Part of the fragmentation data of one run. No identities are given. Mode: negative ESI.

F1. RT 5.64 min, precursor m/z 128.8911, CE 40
M/Z	Rel. Int. [%]
128.8911	100
102.9874	2

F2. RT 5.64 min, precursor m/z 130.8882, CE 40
M/Z	Rel. Int. [%]
130.8882	100
102.9875	2

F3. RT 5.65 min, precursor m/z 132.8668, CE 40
M/Z	Rel. Int. [%]
132.8662	100
92.0244	6
99.9255	6
80.0796	4

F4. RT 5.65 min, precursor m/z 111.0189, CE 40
M/Z	Rel. Int. [%]
111.0193	100
76.9175	11

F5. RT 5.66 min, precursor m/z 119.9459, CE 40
M/Z	Rel. Int. [%]
61.9871	100
92.9587	52
76.9644	7
77.5033	4

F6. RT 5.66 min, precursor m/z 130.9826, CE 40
M/Z	Rel. Int. [%]
102.9877	100
115.9193	38

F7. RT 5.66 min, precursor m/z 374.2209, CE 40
M/Z	Rel. Int. [%]
374.2197	100
303.0909	49
130.8865	43
128.8912	38

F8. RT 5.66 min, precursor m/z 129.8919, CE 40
M/Z	Rel. Int. [%]
129.8917	100
102.9874	33
80.0619	5
86.9923	5

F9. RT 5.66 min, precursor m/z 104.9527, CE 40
M/Z	Rel. Int. [%]
92.9588	100
76.9639	42
91.3762	27

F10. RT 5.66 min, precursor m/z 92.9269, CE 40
M/Z	Rel. Int. [%]
92.9269	100
93.0327	3

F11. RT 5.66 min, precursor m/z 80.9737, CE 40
M/Z	Rel. Int. [%]
63.7858	100

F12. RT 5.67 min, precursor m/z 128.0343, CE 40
M/Z	Rel. Int. [%]
128.0343	100
61.9868	17
50.0104	13
92.1237	12

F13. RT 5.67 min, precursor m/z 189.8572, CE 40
M/Z	Rel. Int. [%]
143.8642	100
61.9873	20
145.8608	18
189.8569	14
161.8744	13
102.9477	8
144.8643	6
127.8691	6

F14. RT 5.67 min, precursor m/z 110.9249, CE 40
M/Z	Rel. Int. [%]
110.9249	100
59.2962	5
55.4512	5

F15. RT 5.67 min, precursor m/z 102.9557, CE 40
M/Z	Rel. Int. [%]
76.9640	100
92.9585	98
74.9917	91

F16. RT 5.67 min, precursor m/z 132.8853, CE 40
M/Z	Rel. Int. [%]
132.8858	100
92.0246	3
99.9246	2
107.0355	2

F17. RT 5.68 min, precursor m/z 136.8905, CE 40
M/Z	Rel. Int. [%]
110.9249	100
94.9300	25
136.8909	16
61.9874	4

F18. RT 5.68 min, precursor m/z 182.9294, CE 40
M/Z	Rel. Int. [%]
61.9873	100
182.9294	52

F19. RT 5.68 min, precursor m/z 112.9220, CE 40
M/Z	Rel. Int. [%]
112.9220	100
102.9875	17
86.9924	6
52.6789	5

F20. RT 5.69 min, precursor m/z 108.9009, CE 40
M/Z	Rel. Int. [%]
53.3563	100

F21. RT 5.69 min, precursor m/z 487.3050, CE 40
M/Z	Rel. Int. [%]
487.3027	100
303.0775	14
96.8885	13
130.8882	12
148.0291	11
61.0227	10

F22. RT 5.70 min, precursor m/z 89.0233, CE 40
M/Z	Rel. Int. [%]
89.0233	100
71.0127	3
87.0073	2

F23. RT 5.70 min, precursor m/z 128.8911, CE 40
M/Z	Rel. Int. [%]
128.8912	100
102.9876	3
61.9874	1
64.8981	1

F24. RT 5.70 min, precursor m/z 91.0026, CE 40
M/Z	Rel. Int. [%]
61.1394	100
85.6839	100
88.4564	99
73.6752	93

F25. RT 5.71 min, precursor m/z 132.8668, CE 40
M/Z	Rel. Int. [%]
132.8659	100
92.0242	6
107.0358	5
99.9242	5
115.9186	4
73.8970	3
57.0802	3

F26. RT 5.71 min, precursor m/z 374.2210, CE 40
M/Z	Rel. Int. [%]
374.2245	100
303.0829	26
80.0414	25
128.8898	22
256.9348	22

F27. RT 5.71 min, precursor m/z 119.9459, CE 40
M/Z	Rel. Int. [%]
61.9872	100
92.9588	49
76.9636	9

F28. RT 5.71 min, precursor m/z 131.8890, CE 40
M/Z	Rel. Int. [%]
131.8893	100
115.9194	9

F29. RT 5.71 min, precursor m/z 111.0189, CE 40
M/Z	Rel. Int. [%]
111.0191	100
75.0350	11

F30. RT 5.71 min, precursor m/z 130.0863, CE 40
M/Z	Rel. Int. [%]
130.0862	100
102.9874	34
61.9869	12
125.9477	8
91.8723	8

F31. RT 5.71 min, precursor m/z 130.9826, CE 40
M/Z	Rel. Int. [%]
102.9876	100
115.9203	47
103.9887	27

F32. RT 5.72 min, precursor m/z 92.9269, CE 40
M/Z	Rel. Int. [%]
92.9269	100
53.4934	3

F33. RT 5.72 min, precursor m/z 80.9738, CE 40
M/Z	Rel. Int. [%]
50.5078	100

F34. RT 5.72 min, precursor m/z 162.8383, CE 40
M/Z	Rel. Int. [%]
162.8383	100
135.0054	1

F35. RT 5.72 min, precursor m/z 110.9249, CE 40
M/Z	Rel. Int. [%]
110.9249	100
54.4545	5
88.5945	5

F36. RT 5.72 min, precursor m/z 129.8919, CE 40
M/Z	Rel. Int. [%]
129.8916	100
102.9872	36
61.9875	9
86.9929	8
91.9840	6

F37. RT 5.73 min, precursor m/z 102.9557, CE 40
M/Z	Rel. Int. [%]
92.9590	100
76.9638	62
89.0421	48

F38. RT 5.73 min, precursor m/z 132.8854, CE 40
M/Z	Rel. Int. [%]
132.8858	100
92.0241	4
99.9249	3
115.9196	2

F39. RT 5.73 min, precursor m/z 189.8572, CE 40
M/Z	Rel. Int. [%]
143.8644	100
61.9872	23
145.8622	15
161.8756	14
189.8590	13
102.9479	8
154.9135	8
143.8898	7
144.8660	6

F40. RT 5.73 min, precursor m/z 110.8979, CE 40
M/Z	Rel. Int. [%]
68.9948	100
100.9150	95

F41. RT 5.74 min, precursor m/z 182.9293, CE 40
M/Z	Rel. Int. [%]
61.9872	100
182.9293	51

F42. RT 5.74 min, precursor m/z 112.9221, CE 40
M/Z	Rel. Int. [%]
112.9220	100
102.9877	13
68.9950	7
93.6485	6
102.6006	6

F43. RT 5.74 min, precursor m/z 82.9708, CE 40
M/Z	Rel. Int. [%]
59.0142	100
81.2549	94

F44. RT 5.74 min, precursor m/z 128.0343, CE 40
M/Z	Rel. Int. [%]
128.0342	100
118.6639	14
61.9868	12

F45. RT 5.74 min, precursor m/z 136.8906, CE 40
M/Z	Rel. Int. [%]
110.9250	100
94.9300	27
136.8910	21
61.9871	6

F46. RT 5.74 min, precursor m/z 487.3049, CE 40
M/Z	Rel. Int. [%]
487.3056	100
345.5919	8
419.3847	6
93.8141	6
60.7551	6
88.9594	6
86.2583	6
100.7950	5

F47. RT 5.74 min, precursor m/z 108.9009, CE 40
M/Z	Rel. Int. [%]
108.9009	100
90.2584	62

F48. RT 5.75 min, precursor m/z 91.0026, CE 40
M/Z	Rel. Int. [%]
65.9161	100
72.5318	90
53.9443	87

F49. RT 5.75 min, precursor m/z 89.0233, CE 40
M/Z	Rel. Int. [%]
89.0233	100
71.0127	2
87.0075	2
80.0726	1
75.0928	1
50.0394	1

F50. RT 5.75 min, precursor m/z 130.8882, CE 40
M/Z	Rel. Int. [%]
130.8883	100
102.9873	2

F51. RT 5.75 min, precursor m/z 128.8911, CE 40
M/Z	Rel. Int. [%]
128.8912	100
102.9879	3
59.0029	1
113.0303	1
61.9869	1

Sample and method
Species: Homo sapiens
Instrument: Thermo Q Exactive HF-X Orbitrap
Material: gastric cancer cells
Method: negative ion mode
Strain: SNU-668 Erastin-resistant
Genotype: non-targeting control shRNA
Run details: treatment: Control; chromatography: Reversed phase; ACQUITY UPLC HSS T3 (100 x 2.1 mm, 1.8 µm)
Project: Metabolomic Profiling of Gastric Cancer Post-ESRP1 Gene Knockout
